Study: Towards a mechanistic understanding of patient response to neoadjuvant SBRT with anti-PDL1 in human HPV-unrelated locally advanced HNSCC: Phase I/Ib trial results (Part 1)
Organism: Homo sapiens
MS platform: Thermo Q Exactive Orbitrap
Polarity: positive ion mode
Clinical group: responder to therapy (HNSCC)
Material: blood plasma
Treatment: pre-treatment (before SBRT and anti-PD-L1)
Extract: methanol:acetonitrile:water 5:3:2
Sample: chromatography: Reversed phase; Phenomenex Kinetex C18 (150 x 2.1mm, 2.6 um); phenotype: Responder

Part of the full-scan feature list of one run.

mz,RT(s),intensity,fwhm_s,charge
279.159,217,4.9e4,4,-
232.119,217,4.9e4,11,-
67.030,217,4.6e4,32,-
97.053,217,4.6e4,3,-
216.124,217,4.5e4,11,-
141.053,217,4.4e4,35,-
241.119,217,4.2e4,14,-
167.056,217,4.1e4,32,-
142.110,217,3.9e4,26,-
283.263,217,3.9e4,31,-
225.060,217,3.9e4,33,-
192.100,217,3.9e4,3,-
215.104,217,3.8e4,34,-
189.101,217,3.8e4,12,-
165.031,217,3.8e4,33,-
222.098,217,3.6e4,8,-
153.066,217,3.5e4,13,-
201.101,217,3.5e4,13,-
215.128,217,3.4e4,28,-
84.068,217,3.3e4,3,-
594.157,217,3.3e4,34,-
239.104,217,3.2e4,19,-
125.035,217,3.1e4,27,-
259.130,217,2.7e4,4,-
112.040,217,2.6e4,36,-
208.083,217,2.6e4,7,-
127.061,217,2.6e4,16,-
139.106,217,2.4e4,11,-
213.088,217,2.4e4,13,-
194.104,217,2.1e4,3,-
198.077,217,2.1e4,3,-
74.024,217,1.6e4,3,-
140.045,217,2.3e5,27,-
158.092,217,6.1e4,14,-
122.084,217,3.3e4,10,-
221.103,217,2.1e4,6,-
208.119,217,2.1e4,3,-
151.098,217,2.7e5,27,1
165.113,217,1.5e5,27,-
164.093,217,3.8e4,13,-
110.080,217,2.9e4,24,-
211.119,217,2.2e4,2,-
85.048,218,2.7e4,8,-
199.180,218,2.3e4,3,-
86.037,218,3.7e4,6,-
135.075,218,2.8e4,18,-
112.051,219,2.9e5,27,-
167.093,219,2.6e5,17,-
125.082,219,1.7e5,32,-
72.065,219,7.7e4,36,-
140.058,219,6.0e4,7,-
97.053,219,3.7e4,6,-
807.569,219,2.6e4,3,-
84.058,219,2.8e5,42,-
104.107,219,2.6e5,3,-
99.092,219,2.4e5,27,-
98.048,219,1.9e5,33,-
154.061,219,1.6e5,29,-
115.087,219,1.5e5,11,-
136.050,219,1.3e5,35,-
181.072,219,1.3e5,14,-
163.061,219,1.1e5,18,-
181.108,219,1.0e5,30,-
128.082,219,1.0e5,30,-
220.119,219,9.8e4,29,-
153.077,219,8.2e4,29,-
198.087,219,7.9e4,13,-
98.080,219,6.7e4,29,-
103.051,219,6.6e4,11,-
207.087,219,6.5e4,9,-
162.066,219,6.2e4,23,-
204.124,219,5.7e4,11,-
209.103,219,4.0e4,14,-
168.113,219,3.8e4,29,-
104.071,219,3.8e4,11,-
194.092,219,3.7e4,32,-
180.113,219,3.6e4,17,-
155.069,219,3.6e4,24,-
155.118,219,3.4e4,28,-
201.096,219,2.9e4,3,-
175.061,219,2.9e4,21,-
150.077,219,2.6e4,10,-
157.097,219,2.2e4,32,-
175.094,219,1.7e4,2,-
101.035,219,3.4e5,14,-
126.066,219,3.1e5,33,-
114.066,219,2.5e5,46,-
177.077,219,2.5e5,35,-
129.066,219,2.0e5,29,-
195.087,219,1.4e5,36,-
73.040,219,1.3e5,33,-
92.035,219,1.3e5,7,-
102.075,219,1.2e5,33,-
156.040,219,1.1e5,11,-
117.030,219,9.7e4,6,-
113.035,219,9.7e4,26,-
151.061,219,9.4e4,28,-
121.076,219,9.0e4,29,-
139.070,219,8.9e4,35,-
190.071,219,8.4e4,36,-
139.086,219,7.0e4,33,-
99.019,219,6.6e4,8,-
162.102,219,6.2e4,18,-
111.067,219,4.7e4,11,-
192.088,219,4.4e4,13,-
149.045,219,4.3e4,30,-
155.101,219,4.2e4,14,-
144.065,219,4.2e4,10,-
158.056,219,3.8e4,12,-
164.095,219,3.6e4,9,-
230.103,219,3.2e4,23,-
628.193,219,3.1e4,3,-
191.129,219,3.0e4,14,-
184.957,219,2.8e4,2,-
138.055,219,2.6e4,6,-
75.032,219,2.5e4,7,-
85.029,219,2.4e4,5,-
109.102,219,2.0e4,7,-
224.067,219,1.8e4,4,-
123.092,220,9.0e4,29,-
187.097,220,8.0e4,20,-
162.085,220,7.3e4,29,-
186.077,220,6.3e4,18,-
77.043,220,6.2e4,8,-
227.104,220,5.4e4,11,-
216.088,220,4.1e4,6,-
203.092,220,4.0e4,10,-
155.081,220,3.4e4,18,-
142.134,220,3.4e4,6,-
148.050,220,2.8e4,26,-
212.093,220,2.6e4,2,-
127.087,220,2.2e5,33,-
123.079,220,1.7e5,29,-
176.093,220,1.3e5,30,-
188.093,220,1.2e5,28,-
117.022,220,6.1e4,11,-
70.049,220,1.8e4,4,-
150.102,220,1.7e5,29,-
149.095,220,1.1e5,28,-
297.082,220,1.1e5,38,-
373.097,220,8.9e4,35,1
125.084,220,5.7e4,18,-
121.051,220,4.1e4,9,-
118.065,220,4.1e4,21,-
178.097,220,3.4e4,32,-
243.099,220,3.3e4,11,-
89.035,220,3.0e4,7,-
206.140,220,2.8e4,19,-
152.070,220,2.6e4,6,-
253.216,220,2.2e4,7,-
197.103,221,3.2e5,35,1
147.066,221,2.2e5,28,-
445.119,221,1.4e5,20,1
519.138,221,1.1e5,35,-
139.061,221,8.7e4,15,-
128.058,221,8.6e4,26,-
116.071,221,7.9e4,33,-
145.061,221,7.3e4,14,-
355.069,221,7.1e4,28,-
155.092,221,5.9e4,33,-
255.231,221,4.3e4,28,-
134.045,221,2.1e4,4,-
87.056,221,3.3e5,33,-
111.056,221,3.1e5,36,-
112.063,221,2.7e5,33,-
139.074,221,2.6e5,36,-
156.077,221,2.4e5,36,-
142.061,221,2.3e5,29,-
82.053,221,2.2e5,35,-
97.040,221,2.1e5,29,-
123.067,221,2.0e5,29,-
86.061,221,1.8e5,33,-
82.066,221,1.8e5,33,-
193.108,221,1.6e5,34,-
102.055,221,1.6e5,33,-
84.032,221,1.5e5,27,-
79.030,221,1.4e5,11,-
178.085,221,1.3e5,18,-
93.045,221,1.2e5,29,-
151.074,221,1.1e5,29,-
162.090,221,1.0e5,17,-
141.079,221,9.4e4,5,-
172.071,221,8.9e4,29,-
146.071,221,8.9e4,27,-
119.061,221,8.2e4,21,-
82.042,221,7.8e4,10,-
106.040,221,7.1e4,24,-
593.157,221,6.9e4,12,-
157.061,221,6.8e4,31,-
185.941,221,6.7e4,17,-
153.085,221,6.1e4,10,-
80.038,221,6.1e4,33,-
130.061,221,6.0e4,18,-
189.113,221,6.0e4,28,-
82.029,221,5.9e4,11,-
183.087,221,5.8e4,13,-
114.055,221,5.8e4,33,-
126.079,221,5.4e4,6,-
128.071,221,5.3e4,6,-
149.090,221,5.2e4,20,-
